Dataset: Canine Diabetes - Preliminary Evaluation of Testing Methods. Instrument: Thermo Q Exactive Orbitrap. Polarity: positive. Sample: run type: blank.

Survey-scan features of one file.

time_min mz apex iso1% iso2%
14.91 111.5217 5.2e6 - -
14.91 111.0385 1.0e6 - -
14.91 242.2835 2.9e8 17 1
14.91 89.5066 1.1e6 - -
14.91 83.0603 3.4e7 - -
14.91 120.0253 9.0e5 - -
14.94 350.3255 8.4e5 22 -
14.94 89.5065 1.0e6 - -
14.96 89.5065 1.0e6 - -
15.03 89.5066 1.0e6 - -
15.05 89.5065 9.5e5 - -
15.12 111.5217 4.8e6 - -
15.13 89.5065 8.7e5 - -
15.15 89.5065 9.3e5 - -
15.17 111.5217 4.7e6 - -
15.20 111.5217 4.6e6 - -
15.20 89.5066 9.8e5 - -
15.21 111.5217 4.8e6 - -
15.23 407.2782 6.5e5 27 5
15.24 111.5217 4.7e6 - -
15.26 111.5218 4.7e6 - -
15.26 89.5066 1.0e6 - -
15.29 89.5066 9.3e5 - -
15.30 111.5217 4.9e6 - -
15.34 111.5217 4.9e6 - -
15.35 89.5066 9.3e5 - -
15.40 111.5218 4.8e6 - -
15.43 111.5218 4.9e6 - -
15.45 111.5217 5.0e6 - -
15.50 89.5066 8.3e5 - -
15.52 111.5217 4.8e6 - -
15.56 111.5218 5.2e6 - -
15.57 89.5066 8.7e5 - -
15.59 111.5217 4.9e6 - -
15.63 111.5217 5.2e6 - -
15.63 89.5066 8.7e5 - -
15.65 111.5217 4.9e6 - -
15.66 559.1303 1.1e6 - -
15.67 554.1748 3.9e6 50 35
15.67 371.1001 1.0e6 34 21
15.67 89.5066 7.6e5 - -
15.70 111.5218 5.3e6 - -
15.70 89.5066 8.2e5 - -
15.73 111.5217 5.2e6 - -
15.75 111.5217 5.2e6 - -
15.75 89.5066 8.3e5 - -
15.78 111.5217 5.2e6 - -
15.78 89.5066 8.3e5 - -
15.80 89.5066 9.0e5 - -
15.81 111.5217 5.0e6 - -
15.83 111.5218 5.3e6 - -
15.88 89.5066 8.5e5 - -
15.88 369.3506 1.5e6 - -
15.92 89.5066 8.7e5 - -
15.96 89.5066 8.5e5 - -
15.98 89.5066 8.4e5 - -
15.99 111.5218 5.5e6 - -
15.99 256.2626 1.1e6 16 2
16.01 89.5066 7.6e5 - -
16.02 315.2521 7.3e5 21 -
16.03 89.5066 8.1e5 - -
16.07 112.0176 2.7e7 - -
16.07 111.5218 5.6e6 - -
16.07 89.5066 8.9e5 - -
16.11 435.2315 1.9e6 19 -
16.13 434.2287 6.7e6 - -
16.13 89.5065 8.1e5 - -
16.14 89.5066 8.5e5 - -
16.16 89.5066 7.8e5 - -
16.18 89.5066 8.5e5 - -
16.18 113.0164 4.1e6 - -
16.21 114.0163 1.1e6 - -
16.22 111.5217 5.5e6 - -
16.26 111.5218 5.5e6 - -
16.26 89.5066 8.2e5 - -
16.30 89.5066 8.1e5 - -
16.35 89.5066 8.5e5 - -
16.37 90.5067 5.5e6 - -
16.39 89.5066 8.4e5 - -
16.40 111.5217 5.3e6 - -
16.47 111.5217 5.4e6 - -
16.47 89.5066 8.1e5 - -
16.50 89.5066 8.1e5 - -
16.54 89.5066 8.7e5 - -
16.55 111.5217 5.3e6 - -
16.56 111.5217 5.4e6 - -
16.58 89.5066 8.9e5 - -
16.59 111.5217 5.6e6 - -
16.59 91.5044 2.1e6 - -
16.59 111.0202 7.0e7 - -
16.59 112.5192 2.5e6 - -
16.61 391.2831 2.4e6 25 4
16.66 111.5217 5.3e6 - -
16.68 628.1934 3.3e6 57 42
16.68 633.1482 9.5e5 55 44
16.70 111.5217 5.4e6 - -
16.74 89.5066 9.1e5 - -
16.77 111.5217 5.7e6 - -
16.78 89.5066 8.7e5 - -
16.79 383.3295 7.3e5 - -
16.82 89.5066 8.6e5 - -
16.82 338.3406 3.3e6 25 -
16.82 184.9851 6.0e6 - -
16.82 186.9805 2.3e6 - -
16.87 89.5066 8.8e5 - -
16.87 139.9876 7.1e5 - -
16.90 89.5066 8.3e5 - -
16.91 226.0114 2.8e6 - -
16.91 247.1658 1.5e6 - -
16.92 228.0068 1.1e6 - -
16.93 144.9818 7.1e6 - -
16.93 89.5066 8.3e5 - -
16.94 101.0709 1.0e7 - -
16.96 89.5065 8.5e5 - -
16.97 131.5333 3.3e7 - -
16.97 132.5309 1.3e7 - -
16.97 133.5296 2.0e6 - -
16.97 133.0326 1.6e6 - -
16.97 132.0352 3.5e6 - -
16.97 105.0423 4.5e6 5 -
16.97 924.2689 1.1e6 83 -
16.98 146.9800 3.2e6 - -
17.01 85.0760 2.1e7 - -
17.01 110.0712 3.9e6 4 -
17.01 87.0552 2.8e6 - -
17.01 111.0916 2.3e6 - -
17.01 97.0760 1.6e6 5 -
17.01 128.0816 1.2e6 - -
17.01 112.0869 1.0e6 - -
17.01 74.0600 9.9e5 - -
17.01 151.0974 6.6e5 - -
17.01 113.0708 4.0e7 5 -
17.01 140.0815 1.4e7 - -
17.01 122.0712 2.5e6 - -
17.01 100.0392 1.2e6 - -
17.01 123.0553 1.0e6 - -
17.02 73.0522 1.2e6 5 7
17.02 96.0681 2.1e6 5 -
17.02 98.0712 1.8e6 - -
17.02 136.0867 1.3e6 6 -
17.02 148.0867 1.1e6 - -
17.02 163.0974 2.8e6 - -
17.02 141.0849 9.1e5 - -
17.03 109.0759 1.6e6 8 -
17.03 166.0971 1.2e6 - -
17.03 82.0481 8.3e5 - -
17.03 95.0603 2.4e6 5 -
17.03 192.1001 1.7e6 9 -
17.04 96.0556 1.5e6 - -
17.04 99.0552 2.6e7 5 -
17.04 121.0633 2.3e6 - -
17.04 82.0481 9.7e5 - -
17.04 165.0894 6.7e5 - -
17.04 124.0867 3.7e7 6 -
17.05 151.0737 1.2e6 - -
17.05 125.0707 1.0e7 7 -
17.05 197.1028 2.2e6 9 -
17.05 126.0785 1.6e6 - -
17.05 110.0473 9.3e5 - -
17.05 206.1156 8.7e5 - -
17.07 153.0893 8.1e6 7 -
17.08 138.0659 2.1e6 6 -
17.08 149.0943 1.3e6 - -
17.08 220.1186 1.1e6 9 -
17.08 111.0790 1.0e6 - -
17.08 229.1316 9.1e5 17 -
17.08 174.0897 1.8e7 - -
17.08 111.0551 1.1e6 - -
17.09 81.0447 2.6e7 5 -
17.10 126.0660 9.6e6 - -
17.10 84.0556 8.4e6 4 -
17.10 175.0924 1.5e6 - -
17.12 108.0680 3.7e7 7 -
17.12 107.0603 1.9e7 - -
17.12 98.0474 3.8e6 - -
17.12 243.1345 9.4e5 15 -
17.12 190.1082 8.1e5 8 -
17.12 179.0922 2.7e7 9 -
17.12 167.0923 1.3e7 7 -
17.12 133.0633 1.2e7 7 -
17.12 202.1081 7.7e6 - -
17.12 188.1051 1.0e6 - -
17.14 123.0789 3.9e7 6 -
17.14 82.0525 4.2e6 - -
17.15 176.1052 3.1e7 9 -
17.15 112.0629 1.3e7 6 -
17.15 147.0788 3.5e6 - -
17.15 134.0711 2.6e6 - -
17.15 203.1119 7.3e5 - -
17.17 108.0639 1.4e6 - -
17.17 108.0556 6.8e5 - -
17.18 94.0524 2.0e7 - -
17.18 92.0368 2.8e6 - -
17.18 150.0658 8.0e5 - -
17.18 135.0788 6.4e7 7 -
17.18 149.0819 4.0e7 8 -
17.18 120.0555 1.2e7 6 6
17.18 79.0290 2.0e6 5 -
17.18 93.0446 1.3e6 - -
17.18 162.0787 7.3e5 - -
17.18 161.0818 5.1e7 8 -
17.19 95.0558 1.1e6 - -
17.21 132.0555 2.1e6 10 -
17.30 84.0681 7.7e5 5 -
17.31 71.0366 1.0e6 - -
